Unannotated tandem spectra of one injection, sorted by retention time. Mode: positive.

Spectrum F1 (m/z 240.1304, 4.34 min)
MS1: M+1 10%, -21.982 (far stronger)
40.9659 | 20
41.0667 | 20
43.9853 | 20
56.9652 | 60
58.0672 | 20
69.9632 | 20
71.9532 | 40
75.0374 | 20
81.9994 | 20
89.0619 | 20
92.0563 | 20
98.9790 | 100
99.9770 | 40
102.9540 | 20
107.0145 | 20
108.8674 | 20
111.9180 | 20
118.9489 | 20
120.0427 | 20
122.0544 | 20
137.0870 | 20
151.1917 | 17
152.9925 | 17
154.0512 | 17
155.0768 | 17
156.0970 | 17
157.9726 | 17
159.9109 | 17
160.8346 | 17
161.0504 | 17
162.9357 | 17
165.0702 | 40
168.0920 | 40
170.0473 | 20
179.0593 | 20
180.0951 | 40

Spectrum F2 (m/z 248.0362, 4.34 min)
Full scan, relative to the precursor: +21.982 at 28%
54.9875 | 6
56.9662 | 54
71.9520 | 13
79.9859 | 6
81.9981 | 56
82.9963 | 6
83.9761 | 6
85.9946 | 6
86.0989 | 6
86.9578 | 9
93.9986 | 20
98.9762 | 100
100.0304 | 9
100.9377 | 9
102.9569 | 22
103.9274 | 28
109.9935 | 16
111.0025 | 6
112.0102 | 16
114.9971 | 6
115.9924 | 9
117.9425 | 3
118.9520 | 18
119.9550 | 6
120.0828 | 21
124.0029 | 3
125.9431 | 3
128.0066 | 6
128.9719 | 6
138.0266 | 6
139.9900 | 9
142.0059 | 45
144.0210 | 9
146.9229 | 6
186.0179 | 6
188.0147 | 27

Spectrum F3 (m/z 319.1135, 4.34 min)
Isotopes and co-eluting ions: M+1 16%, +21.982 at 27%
56.9652 | 12
72.9653 | 3
81.9994 | 17
83.9813 | 5
84.9862 | 3
86.0989 | 5
93.9986 | 3
98.9776 | 6
100.9348 | 3
102.9526 | 12
103.9245 | 5
109.9965 | 3
112.0087 | 5
115.9909 | 5
118.9535 | 6
119.9257 | 3
142.0025 | 17
142.9755 | 6
144.0210 | 6
158.9704 | 3
170.0546 | 14
172.0139 | 3
179.0367 | 3
188.0109 | 100
206.0201 | 6
240.0815 | 3
319.1107 | 3

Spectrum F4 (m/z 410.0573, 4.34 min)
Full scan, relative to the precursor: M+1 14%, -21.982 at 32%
40.0091 | 3
68.9886 | 3
80.9971 | 3
82.0007 | 3
86.0989 | 6
94.8987 | 6
98.9790 | 3
117.9517 | 3
132.1046 | 6
135.0118 | 3
146.9093 | 3
149.0222 | 3
150.0637 | 3
159.0378 | 3
168.9148 | 3
188.0205 | 3
189.0085 | 3
191.0310 | 3
193.7757 | 3
198.9649 | 3
204.0399 | 9
204.2227 | 3
209.2053 | 3
213.9869 | 3
214.9645 | 17
230.0796 | 3
233.9779 | 3
237.9999 | 9
252.0624 | 12
256.9635 | 6
263.9924 | 3
265.0072 | 3
268.0380 | 3
328.0471 | 100
346.0678 | 6
369.1409 | 6

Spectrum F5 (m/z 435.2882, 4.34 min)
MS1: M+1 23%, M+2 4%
85.0303 | 8
159.0697 | 6
218.1473 | 100

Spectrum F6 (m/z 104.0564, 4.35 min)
42.0351 | 2
43.0194 | 3
44.0515 | 37
45.0354 | 31
58.0683 | 70
59.0761 | 10
60.0839 | 100

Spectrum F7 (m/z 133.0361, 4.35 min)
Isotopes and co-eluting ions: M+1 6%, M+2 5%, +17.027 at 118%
40.0269 | 4
41.0388 | 25
42.0415 | 20
43.0554 | 10
44.0496 | 40
44.9797 | 66
45.9891 | 4
46.9963 | 9
49.0107 | 5
53.0396 | 5
56.0482 | 3
57.0575 | 5
58.0683 | 33
58.9951 | 18
60.0817 | 47
61.0123 | 100
69.0715 | 7
70.0738 | 28
70.9967 | 19
72.0033 | 36
74.0678 | 3
74.9911 | 4
77.0077 | 4
85.0122 | 9
86.0989 | 5
87.1033 | 32
104.1066 | 10

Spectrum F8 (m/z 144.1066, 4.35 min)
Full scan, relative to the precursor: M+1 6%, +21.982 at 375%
41.9504 | 16
43.0176 | 16
44.9816 | 16
46.9115 | 16
49.9688 | 16
53.0375 | 16
56.0482 | 16
57.0341 | 19
58.0683 | 19
58.9778 | 95
60.0828 | 19
61.0090 | 38
61.9876 | 16
67.9525 | 16
69.0703 | 16
69.9315 | 19
70.0749 | 19
71.0003 | 19
72.0116 | 19
72.9028 | 16
75.9471 | 38
84.0830 | 100
86.0976 | 19
87.0272 | 38
97.1102 | 19
102.9697 | 95
105.1228 | 16
106.0470 | 16
107.9616 | 16
108.9510 | 16
112.0057 | 16
112.9432 | 16
115.8774 | 16
125.9542 | 16
126.0646 | 16
128.0574 | 19

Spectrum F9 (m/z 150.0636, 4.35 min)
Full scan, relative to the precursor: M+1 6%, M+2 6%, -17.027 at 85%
44.9807 | 2
56.0514 | 83
61.0123 | 100
74.0255 | 6
84.0457 | 2
87.0285 | 4

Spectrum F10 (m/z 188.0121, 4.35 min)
44.9788 | 3
56.0514 | 81
56.9662 | 18
61.0123 | 100
71.9520 | 4
72.0844 | 3
74.0243 | 12
79.9784 | 6
81.9969 | 19
84.0508 | 3
84.9590 | 3
87.0285 | 6
91.0544 | 6
93.9973 | 6
98.9566 | 6
100.0810 | 4
102.0533 | 4
103.9260 | 12
104.0564 | 4
115.0574 | 8
117.0650 | 3
118.0677 | 22
127.0512 | 3
135.9196 | 3
139.9867 | 3
142.0679 | 4
143.0781 | 6
144.0817 | 4
146.0656 | 6
146.9212 | 3
155.0663 | 3

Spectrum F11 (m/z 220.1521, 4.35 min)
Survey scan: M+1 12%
57.0341 | 8
60.0817 | 9
85.0303 | 100
86.0324 | 49
87.0338 | 53

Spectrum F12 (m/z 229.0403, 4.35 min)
54.9895 | 2
55.9546 | 5
56.9652 | 81
60.0828 | 5
61.0880 | 2
65.9665 | 2
67.9814 | 5
71.9532 | 12
72.9605 | 5
79.9822 | 13
81.9981 | 100
82.9848 | 2
83.9735 | 5
85.0303 | 30
86.0337 | 10
86.9591 | 26
93.9986 | 22
98.9580 | 17
100.9405 | 10
102.9540 | 12
103.9245 | 22
109.9950 | 12
112.0087 | 12
115.9894 | 5
118.9504 | 20
119.9196 | 5
120.0889 | 5
121.9954 | 5
124.0467 | 5
126.9957 | 5
127.9907 | 5
139.9867 | 5
142.0042 | 37
146.9212 | 7
152.0448 | 5
188.0186 | 10

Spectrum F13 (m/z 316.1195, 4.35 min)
54.9895 | 2
56.9652 | 7
60.0457 | 4
70.0714 | 4
71.9520 | 2
79.9847 | 2
82.0007 | 2
94.0000 | 2
98.9776 | 100
103.9274 | 7
104.1109 | 13
105.1127 | 11
112.9910 | 9
116.9920 | 2
119.8950 | 2
126.9878 | 2
144.1053 | 2
154.9333 | 2
155.9987 | 2
157.0819 | 2
174.0381 | 2
181.0242 | 2
183.0017 | 46
185.0646 | 2
187.0121 | 2
188.0109 | 2
196.0005 | 2
197.0190 | 2
206.1613 | 2
213.0464 | 2
215.0263 | 4
216.0683 | 2
229.1767 | 2
229.7472 | 2
257.0423 | 7
300.2892 | 4

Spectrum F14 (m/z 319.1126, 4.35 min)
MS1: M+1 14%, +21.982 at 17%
56.9662 | 21
61.0112 | 3
70.9814 | 3
71.9520 | 4
72.9641 | 3
79.9809 | 3
81.9969 | 20
83.9761 | 3
84.9603 | 3
86.0989 | 4
94.0000 | 3
98.9776 | 18
100.9405 | 3
102.9526 | 17
103.9260 | 3
104.0535 | 3
104.8492 | 3
109.9979 | 6
112.0072 | 6
115.9834 | 4
118.9504 | 6
119.9257 | 4
120.0828 | 3
120.9251 | 3
124.0545 | 3
126.9925 | 3
140.0000 | 3
142.0042 | 17
142.9755 | 4
144.0176 | 7
162.0364 | 3
170.0583 | 4
179.0047 | 3
185.0474 | 3
188.0109 | 100
206.0241 | 7

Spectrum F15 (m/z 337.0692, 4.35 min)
56.9652 | 15
81.9981 | 16
102.9554 | 14
103.9274 | 3
109.9979 | 3
112.0102 | 3
115.9864 | 3
118.9474 | 6
119.9581 | 3
142.0059 | 15
142.9772 | 3
144.0227 | 4
161.9845 | 2
188.0109 | 100
206.0221 | 7
292.0493 | 5

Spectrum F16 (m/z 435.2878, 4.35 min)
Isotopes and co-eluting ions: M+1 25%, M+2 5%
85.0290 | 7
159.0679 | 5
218.1453 | 100

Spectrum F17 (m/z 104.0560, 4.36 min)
44.0524 | 34
45.0363 | 29
58.0673 | 74
59.0761 | 6
60.0839 | 100

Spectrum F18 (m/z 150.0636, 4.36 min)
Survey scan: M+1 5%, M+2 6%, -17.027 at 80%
56.0514 | 82
61.0123 | 100
74.0255 | 6
87.0286 | 5

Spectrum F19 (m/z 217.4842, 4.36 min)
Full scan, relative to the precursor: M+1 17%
56.0514 | 4
57.0352 | 4
60.0828 | 3
61.0123 | 6
85.0316 | 100

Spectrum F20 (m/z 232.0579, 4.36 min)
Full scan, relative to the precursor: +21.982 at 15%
56.0493 | 6
60.0839 | 6
61.0112 | 19
83.0015 | 15
85.0316 | 100
87.0365 | 3
98.9832 | 3
104.0564 | 11
111.0085 | 15
112.0296 | 7
113.0105 | 7
126.0426 | 17
127.0275 | 4
128.9864 | 3
138.0415 | 6
139.0290 | 14
144.1071 | 3
154.0356 | 3
156.0216 | 6
166.0431 | 3
184.0566 | 4
186.0506 | 3
187.0353 | 7

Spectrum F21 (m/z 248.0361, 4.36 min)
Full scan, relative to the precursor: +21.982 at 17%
54.9896 | 3
56.9663 | 55
67.9815 | 3
71.9532 | 10
72.9641 | 3
79.9860 | 3
81.9982 | 100
82.9964 | 3
83.9787 | 7
84.9643 | 3
86.9617 | 12
93.9973 | 21
97.9916 | 3
98.9790 | 44
100.9405 | 7
102.9541 | 28
103.9260 | 27
109.9936 | 11
110.9774 | 3
112.0117 | 11
114.9475 | 3
115.9849 | 11
118.9505 | 27
119.9196 | 5
120.0844 | 7
120.9654 | 3
121.9939 | 3
124.0061 | 5
125.9700 | 3
126.9942 | 3
128.9752 | 5
135.9164 | 3
139.9918 | 5
142.0043 | 47
144.0211 | 5
188.0148 | 35

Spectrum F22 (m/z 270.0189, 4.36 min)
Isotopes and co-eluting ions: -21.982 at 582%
54.9864 | 3
56.9652 | 24
60.0817 | 4
71.9544 | 4
79.9847 | 3
81.9995 | 57
83.9762 | 4
86.9578 | 4
94.0001 | 10
98.9651 | 3
100.9391 | 4
102.9541 | 25
103.9274 | 8
104.1095 | 100
109.9951 | 4
112.0087 | 8
115.9880 | 5
118.9505 | 13
119.9581 | 4
120.9298 | 3
139.9884 | 4
142.0026 | 50
142.9773 | 4
144.0211 | 4
188.0110 | 53
206.0202 | 4

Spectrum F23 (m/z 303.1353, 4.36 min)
56.9652 | 28
65.9654 | 28
72.9629 | 42
81.9956 | 42
86.0950 | 28
98.9790 | 56
100.9391 | 42
102.9598 | 14
103.9260 | 28
104.1066 | 100
110.0717 | 14
112.0162 | 14
118.9597 | 14
119.9581 | 14
127.0005 | 14
128.0416 | 28
130.0227 | 14
130.8702 | 14
132.0853 | 14
137.1003 | 14
142.0043 | 28
147.0167 | 14
154.0809 | 28
156.0146 | 42
172.0379 | 28
185.0952 | 14
186.0237 | 14
188.0129 | 42
190.0185 | 14
194.8827 | 14
196.9955 | 14
206.0202 | 28
210.1028 | 42
255.1286 | 42
257.1236 | 56
286.1022 | 28

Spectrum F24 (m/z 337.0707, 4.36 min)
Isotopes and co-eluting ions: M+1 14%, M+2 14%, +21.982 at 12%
56.9663 | 11
61.0112 | 2
71.9544 | 2
81.9982 | 11
94.0001 | 2
100.9391 | 2
102.9555 | 19
103.9260 | 3
109.9906 | 3
112.0087 | 3
115.9880 | 5
118.9459 | 2
119.9212 | 5
133.0351 | 3
142.0043 | 12
144.0177 | 6
188.0110 | 100
206.0222 | 7
337.0735 | 3

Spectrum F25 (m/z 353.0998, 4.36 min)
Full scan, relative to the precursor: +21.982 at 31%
56.9641 | 18
65.9688 | 4
67.9803 | 12
72.9653 | 6
81.9995 | 8
83.9762 | 4
86.9591 | 4
93.9932 | 4
98.9790 | 4
100.9405 | 6
102.9555 | 21
103.9246 | 4
109.9921 | 4
110.9789 | 6
112.0117 | 4
118.9520 | 4
119.9581 | 4
132.9994 | 4
140.0084 | 4
142.0060 | 6
144.0194 | 6
145.0009 | 4
147.0150 | 13
160.0479 | 13
160.9916 | 6
174.0326 | 4
176.0426 | 11
186.0333 | 11
188.0090 | 100
190.0223 | 4
198.9888 | 8
204.0401 | 73
206.0222 | 11
222.0526 | 6
312.0730 | 8
335.0974 | 4

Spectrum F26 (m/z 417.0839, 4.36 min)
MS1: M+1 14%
47.0676 | 25
67.9861 | 25
163.0165 | 25
165.0305 | 25
172.9516 | 25
180.9657 | 25
186.0295 | 50
188.0206 | 50
194.0204 | 25
197.0231 | 25
204.0421 | 100
214.9564 | 25
222.0400 | 25
227.9529 | 25
241.1454 | 25
243.9623 | 25
267.0428 | 25
267.9898 | 25
270.0298 | 25
286.0475 | 50
296.0475 | 25
303.9952 | 100
308.0517 | 25
312.0630 | 25
312.9251 | 25
316.0729 | 25
330.0944 | 25
332.0941 | 25
353.6542 | 25
353.8895 | 25
354.2042 | 25
355.0987 | 25
357.1143 | 25
358.0045 | 25
359.0557 | 75
360.0016 | 25

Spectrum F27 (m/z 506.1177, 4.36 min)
81.0048 | 2
144.1645 | 2
147.0235 | 2
166.1192 | 2
172.0435 | 2
174.9478 | 2
178.8995 | 3
181.0526 | 2
183.7821 | 2
187.0064 | 2
211.2309 | 2
211.9013 | 2
214.9317 | 2
238.9267 | 2
239.7899 | 2
259.8168 | 2
261.9574 | 2
271.9755 | 2
281.0566 | 2
325.7934 | 2
327.1646 | 2
329.0229 | 2
335.3212 | 2
341.0665 | 2
355.0511 | 2
356.0395 | 3
357.0479 | 3
360.9516 | 2
362.0471 | 2
365.0617 | 2
366.0559 | 2
375.0863 | 2
393.0284 | 3
417.0990 | 3
488.1630 | 6
506.1173 | 100

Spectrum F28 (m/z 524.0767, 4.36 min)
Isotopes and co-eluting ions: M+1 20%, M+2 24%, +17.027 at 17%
119.0640 | 1
128.9576 | 1
149.8297 | 1
172.0416 | 1
178.9898 | 1
245.1623 | 1
300.9376 | 1
304.8706 | 1
315.1965 | 1
347.1145 | 1
356.3764 | 3
357.0453 | 5
358.0125 | 1
359.0716 | 1
360.0897 | 1
365.9026 | 1
367.0110 | 1
375.0944 | 4
384.4388 | 1
384.9736 | 1
392.0399 | 1
393.0284 | 5
396.0180 | 1
402.1102 | 3
404.1023 | 1
423.0383 | 1
443.2744 | 1
464.0227 | 3
466.1655 | 1
466.4083 | 1
488.1661 | 1
492.1082 | 1
504.5661 | 1
506.1173 | 19
522.4763 | 1
524.0837 | 100

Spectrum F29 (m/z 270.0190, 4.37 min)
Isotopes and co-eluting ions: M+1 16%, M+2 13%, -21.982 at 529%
56.9652 | 31
60.0850 | 2
67.9861 | 2
68.9676 | 2
71.9520 | 7
72.9605 | 2
79.9847 | 4
81.9982 | 63
82.9810 | 2
83.9800 | 5
84.9656 | 2
86.9604 | 5
87.9342 | 4
93.9987 | 7
95.0083 | 2
95.9779 | 2
97.9944 | 4
98.9581 | 4
100.9448 | 4
102.9555 | 39
103.9260 | 14
104.1095 | 100
109.9936 | 12
112.0117 | 12
114.0272 | 2
115.9849 | 8
118.9490 | 17
119.9550 | 6
120.9314 | 2
142.0043 | 38
142.9739 | 4
144.0194 | 10
158.9740 | 4
170.0565 | 4
188.0110 | 73
206.0303 | 6

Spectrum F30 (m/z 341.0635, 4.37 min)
56.9673 | 40
60.9596 | 8
82.0020 | 24
85.9933 | 16
93.9932 | 8
98.9749 | 16
100.9419 | 8
102.9555 | 16
103.9274 | 8
104.1109 | 100
104.9011 | 8
106.9405 | 8
109.9965 | 8
113.9852 | 8
118.9536 | 16
119.9258 | 8
142.0093 | 16
143.0244 | 8
145.9994 | 8
150.0637 | 8
152.0380 | 8
157.0185 | 8
167.0333 | 16
172.9571 | 8
179.0311 | 8
188.0110 | 54
189.0086 | 8
190.0127 | 8
192.0133 | 24
196.9481 | 24
210.0845 | 16
214.9646 | 86
228.0102 | 16
229.9859 | 16
240.9927 | 16
258.9838 | 16

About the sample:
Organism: Homo sapiens
Instrument: ABI Sciex 6600 TripleTOF
Run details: strain: MCF-7; material: breast cancer cells; genotype: YEATS6 knockdown; chromatography: Reversed phase; ACQUITY UPLC BEH Amide (100 x 2.1mm,1.7um); sample source: MCF-7 cell
Study: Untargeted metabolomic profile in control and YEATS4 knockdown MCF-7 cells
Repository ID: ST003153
